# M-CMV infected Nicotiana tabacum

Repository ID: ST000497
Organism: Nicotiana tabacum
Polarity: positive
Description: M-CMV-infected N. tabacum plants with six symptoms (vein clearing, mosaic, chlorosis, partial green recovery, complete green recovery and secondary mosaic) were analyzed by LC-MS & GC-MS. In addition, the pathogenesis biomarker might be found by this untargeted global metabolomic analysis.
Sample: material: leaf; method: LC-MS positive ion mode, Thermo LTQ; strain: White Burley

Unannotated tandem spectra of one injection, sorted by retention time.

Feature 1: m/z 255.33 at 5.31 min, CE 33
129.99	100
131.01	5
156.03	12

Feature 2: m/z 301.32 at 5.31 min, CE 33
171.00	7
173.19	4
188.90	2
193.18	4
245.20	100
246.23	10
255.33	54
256.33	8
282.21	2
283.34	22
284.48	3

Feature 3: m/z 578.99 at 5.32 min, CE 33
301.21	100

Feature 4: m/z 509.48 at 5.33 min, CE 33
185.09	34
203.03	97
203.99	4
231.23	5
259.13	99
301.15	5
328.46	6
330.24	5
347.31	100
348.47	31
349.44	6
401.29	9
453.13	4
462.15	4
477.35	5
478.61	4
491.23	13
492.42	6

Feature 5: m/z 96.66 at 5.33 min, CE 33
54.99	1
96.96	100

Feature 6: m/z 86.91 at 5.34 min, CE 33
69.05	1
70.01	1
86.86	100

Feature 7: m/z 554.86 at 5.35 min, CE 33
270.26	87
271.27	15
283.33	41
284.37	7
288.35	4
298.43	61
299.54	10
311.40	100
312.43	17
535.50	4
536.53	3

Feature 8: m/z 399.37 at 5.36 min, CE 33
199.11	28
299.21	100
300.19	6

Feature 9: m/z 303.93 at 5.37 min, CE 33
105.84	7
187.18	9
199.03	32
201.16	10
227.05	8
241.25	22
242.19	13
243.30	10
245.26	6
256.25	6
257.30	13
267.17	22
271.21	54
272.20	11
273.19	6
285.23	100
286.44	63
287.12	92

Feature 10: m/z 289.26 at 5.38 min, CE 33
123.18	2
133.10	3
135.04	4
147.18	3
161.09	3
175.22	2
187.14	3
189.10	2
191.19	3
201.23	3
205.30	3
215.17	6
229.12	3
231.28	16
245.32	6
271.20	100

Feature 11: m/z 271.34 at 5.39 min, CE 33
108.98	14
119.00	20
120.95	15
133.13	19
135.16	17
147.16	40
149.16	20
159.11	28
161.12	33
163.03	24
173.08	32
175.15	24
177.28	31
187.20	56
189.24	23
201.12	60
215.20	100
229.25	45

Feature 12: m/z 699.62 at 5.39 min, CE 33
347.28	2
365.17	5
421.28	3
537.45	100
538.44	28

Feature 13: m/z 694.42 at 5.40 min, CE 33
261.22	21
335.55	26
353.39	60
469.08	23
497.49	100
505.40	36
515.01	26
519.53	23
557.70	15
625.43	17
627.24	15
649.63	16
659.00	27
659.65	47
661.84	35
663.39	53
675.59	28
676.67	51

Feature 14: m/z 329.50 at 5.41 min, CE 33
272.80	3
311.28	100
312.35	20

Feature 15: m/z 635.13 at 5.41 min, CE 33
327.49	3
328.78	4
329.39	41
335.39	6
336.36	5
337.45	6
338.27	7
339.38	3
361.43	2
499.00	3
598.60	16
599.57	6
601.62	2
615.81	6
616.77	100
617.71	27
618.74	3

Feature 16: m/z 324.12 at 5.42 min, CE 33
100.04	14
112.97	5
221.37	6
241.18	6
243.12	8
261.43	9
271.25	17
279.12	7
280.22	6
286.54	6
287.37	17
288.31	13
289.26	10
291.25	32
304.72	7
305.43	75
306.43	100
307.38	14

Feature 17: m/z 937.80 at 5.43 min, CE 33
347.25	2
405.32	3
497.48	6
519.46	7
659.64	72
660.64	20
681.55	100
682.61	28
775.75	9
776.78	4

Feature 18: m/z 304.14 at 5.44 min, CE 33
199.05	19
285.58	3
286.85	100

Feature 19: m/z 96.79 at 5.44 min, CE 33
69.05	1
96.90	100

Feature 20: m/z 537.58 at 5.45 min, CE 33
185.02	30
203.16	91
259.18	97
281.23	33
282.13	11
298.61	23
321.37	8
345.20	9
357.49	12
375.45	100
376.43	13
377.57	8
429.22	17
481.46	16
503.05	23
519.07	78
519.96	25
520.84	15

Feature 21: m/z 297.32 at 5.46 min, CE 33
183.02	28
279.19	100

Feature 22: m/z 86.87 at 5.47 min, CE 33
54.90	1
86.80	100

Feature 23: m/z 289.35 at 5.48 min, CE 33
123.09	3
132.99	5
134.94	5
147.13	4
149.21	3
161.15	4
163.10	3
179.17	4
187.17	3
201.26	4
203.11	3
205.14	4
215.10	9
229.23	4
231.22	20
233.17	4
245.24	8
271.29	100

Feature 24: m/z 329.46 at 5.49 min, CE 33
237.27	3
253.31	3
269.48	4
282.38	4
283.01	3
283.64	4
296.98	10
310.24	15
311.29	100
312.22	26

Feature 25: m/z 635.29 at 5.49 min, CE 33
329.35	100

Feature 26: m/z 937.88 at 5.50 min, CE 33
405.44	2
497.50	3
519.58	7
659.62	42
660.57	12
681.57	100
682.55	29
775.77	10
776.71	4

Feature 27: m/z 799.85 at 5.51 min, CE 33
519.53	100
520.66	30
521.54	83
522.55	20

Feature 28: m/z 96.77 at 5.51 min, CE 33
95.78	100
96.93	18

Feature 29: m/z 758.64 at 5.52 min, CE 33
326.67	34
429.19	35
455.47	40
469.14	26
478.52	74
483.56	44
485.68	33
496.62	89
497.63	34
502.61	100
503.70	91
519.56	25
579.61	31
661.44	29
705.69	39
709.18	32
723.19	47
739.87	39

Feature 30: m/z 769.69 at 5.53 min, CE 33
469.48	3
491.50	100
492.46	21
519.48	38
520.44	11
733.73	2

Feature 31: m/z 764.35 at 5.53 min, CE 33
309.40	5
335.50	8
423.53	3
455.52	4
469.61	3
485.64	3
487.41	4
493.55	4
501.68	3
511.45	4
519.48	6
567.76	20
585.58	100
677.75	5
729.27	5
733.80	20
743.58	3
745.61	7

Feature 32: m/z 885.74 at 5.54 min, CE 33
547.51	52
548.64	14
575.44	3
579.56	4
607.35	100
608.45	25
857.88	16
858.95	8

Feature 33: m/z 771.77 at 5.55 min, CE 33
491.45	100
492.41	28
493.45	4
519.53	36
520.48	11
521.55	2

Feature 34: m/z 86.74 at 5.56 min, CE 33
54.90	1
68.98	1
86.86	100

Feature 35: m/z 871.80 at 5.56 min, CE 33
533.47	54
534.46	16
592.78	23
593.64	100
594.53	29

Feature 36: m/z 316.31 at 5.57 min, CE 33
105.90	14
185.11	30
187.02	15
237.32	25
238.53	22
241.24	100
242.23	39
245.17	15
255.30	16
259.06	97
260.18	23
269.39	16
271.15	18
286.91	14
297.29	73
298.32	89
299.20	41
300.40	15

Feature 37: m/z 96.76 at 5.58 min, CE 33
95.87	100
96.91	18

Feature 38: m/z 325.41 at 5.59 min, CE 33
99.93	7
211.23	6
221.35	6
233.56	12
256.74	6
262.43	8
263.46	5
269.24	5
276.15	6
279.15	14
280.29	14
288.25	18
289.13	11
293.34	6
305.52	12
306.53	37
307.36	100
308.20	7

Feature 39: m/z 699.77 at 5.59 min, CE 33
253.05	4
269.14	4
339.52	4
356.89	5
357.51	49
375.15	10
385.29	2
411.38	2
429.47	100
430.82	3
518.68	13
519.53	3
536.51	2
666.92	3
667.79	4
680.79	6
681.45	30

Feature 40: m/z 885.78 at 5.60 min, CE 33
547.50	54
548.49	16
575.43	3
579.48	5
606.76	9
607.41	100
608.41	29
857.80	17
858.83	8

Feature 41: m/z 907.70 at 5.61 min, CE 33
553.48	100
554.53	31
597.24	3
628.63	3
629.40	17
630.38	4

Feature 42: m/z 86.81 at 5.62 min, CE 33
86.01	5
86.87	100

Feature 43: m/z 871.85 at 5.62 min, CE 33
533.48	53
534.47	17
561.31	2
592.67	23
593.55	100
594.51	30

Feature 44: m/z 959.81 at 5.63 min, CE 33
519.42	7
681.50	100
682.56	28
797.73	6
798.89	2

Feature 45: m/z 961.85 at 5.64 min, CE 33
519.58	5
520.59	2
681.58	100
682.55	40
683.57	11
797.66	4
798.72	3

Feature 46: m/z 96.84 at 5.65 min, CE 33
54.94	1
96.92	100

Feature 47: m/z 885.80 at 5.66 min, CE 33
547.46	43
548.43	14
575.47	3
579.44	4
607.45	100
608.49	22
857.83	15
858.92	7

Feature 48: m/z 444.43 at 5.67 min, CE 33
261.26	3
319.38	3
399.39	3
409.37	2
412.48	4
413.50	2
416.57	3
417.51	5
425.46	4
427.22	100
429.05	10
430.21	4

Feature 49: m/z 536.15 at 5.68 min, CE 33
221.03	3
281.16	83
297.02	3
298.24	4
298.94	29
415.10	4
502.99	65
519.03	100

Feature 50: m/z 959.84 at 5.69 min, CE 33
519.62	8
520.58	2
681.64	100
682.59	27
797.69	6
798.69	3

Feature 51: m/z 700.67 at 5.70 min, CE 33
269.25	6
357.32	49
358.43	7
375.20	9
385.19	3
413.00	8
429.30	100
430.32	29
431.15	3
451.49	3
497.13	3
664.92	5
667.71	3
669.65	60
680.78	6
681.44	24
682.70	18
683.42	85

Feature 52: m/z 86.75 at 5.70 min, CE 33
57.05	1
68.93	1
86.84	100

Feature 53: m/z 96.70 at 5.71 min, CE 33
95.88	100
96.83	16

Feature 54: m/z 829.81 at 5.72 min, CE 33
333.32	6
453.51	5
519.47	100
520.38	27
551.42	79
552.54	16
667.68	3
717.75	2
731.56	7
732.73	3
771.62	2

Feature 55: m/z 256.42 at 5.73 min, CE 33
82.95	6
84.92	5
87.87	100
94.99	6
97.02	9
99.97	6
101.95	92
103.10	7
115.99	45
120.98	5
130.00	24
135.01	6
144.08	20
158.12	15
172.09	21
186.25	17
200.12	13
214.29	12

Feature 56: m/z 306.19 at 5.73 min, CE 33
119.08	2
123.02	3
147.11	2
159.23	2
179.05	7
201.22	2
205.30	9
215.27	15
219.22	2
231.31	5
233.03	22
259.17	3
261.21	5
262.89	2
271.26	43
273.12	2
287.90	14
289.31	100

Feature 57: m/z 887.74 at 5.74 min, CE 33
283.16	8
531.48	6
547.38	20
548.47	9
549.42	3
559.51	3
575.51	3
591.40	100
592.45	15
607.46	79
608.52	34
609.49	53
610.56	10
857.80	10
858.76	7
869.15	6
869.76	23
870.77	5

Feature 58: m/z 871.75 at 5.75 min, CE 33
533.44	55
534.49	17
591.88	6
592.77	25
593.50	100
594.49	30

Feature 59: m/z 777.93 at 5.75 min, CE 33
495.50	4
497.57	66
498.53	14
521.46	100
522.45	24

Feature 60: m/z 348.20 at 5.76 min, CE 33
331.14	100

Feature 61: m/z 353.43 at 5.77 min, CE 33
185.05	54
217.20	14
227.07	24
262.03	17
299.51	30
335.14	100

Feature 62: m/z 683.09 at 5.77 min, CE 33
341.33	14
369.44	19
371.53	26
413.22	35
425.55	22
426.55	27
427.59	16
429.05	41
609.86	12
646.87	14
647.66	16
650.34	28
651.72	21
664.07	37
664.79	92
665.75	100
667.72	37
668.57	22

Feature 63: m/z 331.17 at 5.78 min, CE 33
313.26	100

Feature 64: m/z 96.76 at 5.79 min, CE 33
95.92	100
96.96	18

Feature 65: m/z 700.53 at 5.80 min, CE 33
269.26	8
357.44	50
358.48	8
375.14	10
385.16	4
411.19	3
429.34	100
430.43	18
443.40	4
513.74	2
528.51	2
631.06	2
664.03	3
668.66	3
669.61	2
681.36	29
682.56	10
683.47	33

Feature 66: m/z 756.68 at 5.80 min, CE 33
227.14	7
455.42	31
456.45	8
478.32	2
481.67	3
483.51	100
496.43	4
500.56	4
551.64	24
719.70	6
721.59	67
736.83	4
737.54	5
738.41	10

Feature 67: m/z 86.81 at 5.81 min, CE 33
86.05	7
86.93	100

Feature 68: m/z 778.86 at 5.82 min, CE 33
497.58	21
498.52	4
521.49	41
522.46	11
523.50	2
573.60	2
595.64	26
596.75	11
719.62	100
720.61	33

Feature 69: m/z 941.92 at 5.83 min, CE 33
405.24	3
497.43	8
523.63	5
659.52	100
660.59	26
685.62	76
686.63	23
779.85	10
780.91	4

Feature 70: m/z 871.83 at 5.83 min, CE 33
533.51	48
534.51	14
591.56	5
592.62	21
593.48	100
594.49	27
804.82	3

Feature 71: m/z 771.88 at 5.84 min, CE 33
491.45	4
493.39	100
494.44	20
519.47	43
520.54	10

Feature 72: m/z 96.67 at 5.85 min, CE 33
95.81	100
96.89	18

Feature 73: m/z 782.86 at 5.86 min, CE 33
263.33	12
481.54	16
483.69	23
491.61	10
502.59	45
505.63	14
519.37	22
520.41	55
521.50	10
537.74	16
584.52	9
592.61	9
719.52	12
721.53	100
722.61	69
747.55	42
764.29	9
765.54	11

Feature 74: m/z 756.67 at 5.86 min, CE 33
455.52	82
456.43	34
457.70	9
481.68	10
482.57	8
483.41	15
496.43	12
500.57	34
551.78	11
578.62	16
702.50	8
719.63	28
720.70	24
721.74	18
733.27	7
736.41	11
737.61	100
738.52	26
